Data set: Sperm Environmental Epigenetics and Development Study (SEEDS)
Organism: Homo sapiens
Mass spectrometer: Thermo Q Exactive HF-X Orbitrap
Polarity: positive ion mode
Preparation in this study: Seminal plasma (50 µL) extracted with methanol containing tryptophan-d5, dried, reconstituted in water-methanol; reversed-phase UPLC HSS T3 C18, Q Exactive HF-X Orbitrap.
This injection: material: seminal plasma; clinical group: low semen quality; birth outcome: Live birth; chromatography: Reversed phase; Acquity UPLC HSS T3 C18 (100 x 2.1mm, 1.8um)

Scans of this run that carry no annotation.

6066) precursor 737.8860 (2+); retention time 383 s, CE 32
mz	INTENSITY
110.072	10
120.081	13
129.102	21
138.056	5
185.166	4
222.126	4
604.830	5
678.364	7
737.892	100
906.485	4

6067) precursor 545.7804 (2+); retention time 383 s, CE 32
mz	INTENSITY
84.044	95
84.081	53
86.096	68
101.072	35
110.072	100
120.081	59
129.102	55
201.124	39
536.758	27
545.778	62

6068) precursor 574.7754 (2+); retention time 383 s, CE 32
mz	INTENSITY
84.044	24
84.081	12
86.097	11
101.071	8
110.072	89
120.081	10
129.102	14
136.075	16
209.141	13
574.778	100

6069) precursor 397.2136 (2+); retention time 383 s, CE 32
mz	INTENSITY
70.066	100
86.097	85
110.072	85
116.071	47
141.103	63
169.097	88
201.124	60
236.293	31
282.183	70
389.224	32

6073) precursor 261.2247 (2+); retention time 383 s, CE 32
mz	INTENSITY
58.066	21
84.081	21
112.112	24
215.178	9
224.182	8
252.206	12
252.712	100
253.212	23
261.225	52
393.309	24

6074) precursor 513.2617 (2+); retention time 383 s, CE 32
mz	INTENSITY
72.081	28
84.045	57
84.081	21
86.097	48
110.072	100
129.102	30
507.266	31
507.595	53
507.926	29
513.264	68

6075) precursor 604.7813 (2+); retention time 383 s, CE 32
mz	INTENSITY
110.072	28
156.077	32
187.109	8
298.140	14
326.134	7
335.170	8
491.751	9
604.783	100
669.333	11
784.361	10

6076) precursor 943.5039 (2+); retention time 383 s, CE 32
mz	INTENSITY
185.165	7
212.103	3
213.160	3
231.098	3
903.466	3
943.496	100
974.504	8
975.491	3
1073.578	5
1315.691	3

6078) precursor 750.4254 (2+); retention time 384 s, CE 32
mz	INTENSITY
129.102	100
147.077	22
196.145	26
197.128	22
214.155	28
216.098	27
240.136	23
741.422	35
741.915	63
742.396	27

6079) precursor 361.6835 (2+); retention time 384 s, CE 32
mz	INTENSITY
60.045	49
70.065	40
84.045	59
110.072	100
225.097	68
249.100	49
297.187	41
315.198	59
334.671	50
354.136	36

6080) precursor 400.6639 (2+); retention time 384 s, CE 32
mz	INTENSITY
69.070	8
86.096	100
110.071	37
159.092	5
253.093	14
340.126	4
368.120	10
400.665	5
483.146	8
687.239	11

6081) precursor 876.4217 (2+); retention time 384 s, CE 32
mz	INTENSITY
129.102	3
138.055	8
168.065	3
230.112	4
803.385	4
867.414	3
867.904	4
876.413	100
950.125	3
953.426	4

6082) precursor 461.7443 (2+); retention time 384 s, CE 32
mz	INTENSITY
70.065	19
84.045	49
84.081	26
86.097	51
110.071	100
120.081	18
129.102	30
213.097	18
498.586	36
498.921	26

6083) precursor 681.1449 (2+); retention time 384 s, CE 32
mz	INTENSITY
110.072	62
129.102	66
136.076	52
197.129	39
215.139	38
571.284	48
571.611	42
856.409	100
856.910	84
857.409	43

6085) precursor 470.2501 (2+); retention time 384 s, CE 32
mz	INTENSITY
84.044	14
86.096	26
110.071	100
147.077	10
175.119	8
201.123	8
209.140	16
460.279	10
462.246	11
470.247	71

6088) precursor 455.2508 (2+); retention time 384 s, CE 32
mz	INTENSITY
84.045	77
84.081	34
86.097	54
88.040	15
101.072	17
110.072	80
129.103	28
156.077	49
201.125	36
455.244	100

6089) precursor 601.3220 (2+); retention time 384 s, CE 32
mz	INTENSITY
84.045	64
84.081	32
86.096	93
101.071	25
110.071	100
129.102	57
136.076	22
138.055	17
201.124	45
407.231	18

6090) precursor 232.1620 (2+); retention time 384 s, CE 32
mz	INTENSITY
85.028	47
143.071	44
173.082	17
183.912	100
199.943	31
201.923	25
203.939	19
205.072	16
213.958	22
217.955	61

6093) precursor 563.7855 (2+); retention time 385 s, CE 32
mz	INTENSITY
84.044	92
86.096	100
101.071	35
110.071	93
126.055	29
132.102	24
138.054	22
186.077	22
201.124	47
563.786	35

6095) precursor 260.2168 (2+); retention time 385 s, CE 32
mz	INTENSITY
58.065	20
84.081	24
85.028	31
112.112	35
183.914	25
213.960	23
227.938	28
251.704	100
260.219	33
391.293	27

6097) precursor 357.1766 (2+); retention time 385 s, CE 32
mz	INTENSITY
86.096	38
110.071	38
141.102	9
183.113	8
201.124	100
225.098	18
229.118	14
285.119	26
372.152	20
485.238	24

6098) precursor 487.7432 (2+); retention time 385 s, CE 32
mz	INTENSITY
72.081	68
141.102	11
187.108	100
201.123	21
215.103	35
229.118	14
532.274	31
661.316	33
760.384	40
761.385	12

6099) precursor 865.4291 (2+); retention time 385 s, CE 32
mz	INTENSITY
119.082	10
129.102	8
136.076	13
223.108	35
230.113	11
251.103	24
350.171	11
865.422	100
931.441	11
957.461	8

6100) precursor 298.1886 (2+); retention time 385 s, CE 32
mz	INTENSITY
87.056	20
218.652	14
227.657	46
228.158	15
241.655	13
282.052	22
284.032	14
300.062	100
301.060	13
481.328	17

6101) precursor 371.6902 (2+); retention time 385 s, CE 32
mz	INTENSITY
72.081	100
84.044	28
84.081	34
88.039	28
110.072	30
118.087	41
129.102	18
197.099	17
208.072	15
225.099	74

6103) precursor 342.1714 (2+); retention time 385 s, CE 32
mz	INTENSITY
86.096	47
88.039	9
110.071	39
141.102	10
156.077	91
183.113	10
201.124	100
202.127	8
229.118	8
455.225	23

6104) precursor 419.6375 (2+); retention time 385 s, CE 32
mz	INTENSITY
86.096	100
110.072	34
130.065	25
159.092	41
170.043	30
221.018	43
238.985	47
402.155	93
410.626	31
419.639	27

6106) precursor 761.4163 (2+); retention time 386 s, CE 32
mz	INTENSITY
110.071	100
129.103	68
138.055	52
196.145	24
197.130	22
214.156	29
752.422	38
752.903	66
753.397	24
910.466	23

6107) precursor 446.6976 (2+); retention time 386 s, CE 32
mz	INTENSITY
70.065	28
72.081	35
84.044	48
84.081	29
86.096	100
110.071	59
111.703	18
129.103	23
136.076	22
216.097	20

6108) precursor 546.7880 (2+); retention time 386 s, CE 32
mz	INTENSITY
84.044	38
84.081	37
86.096	38
106.050	25
110.072	63
120.081	100
129.102	48
136.076	20
201.123	15
546.782	60
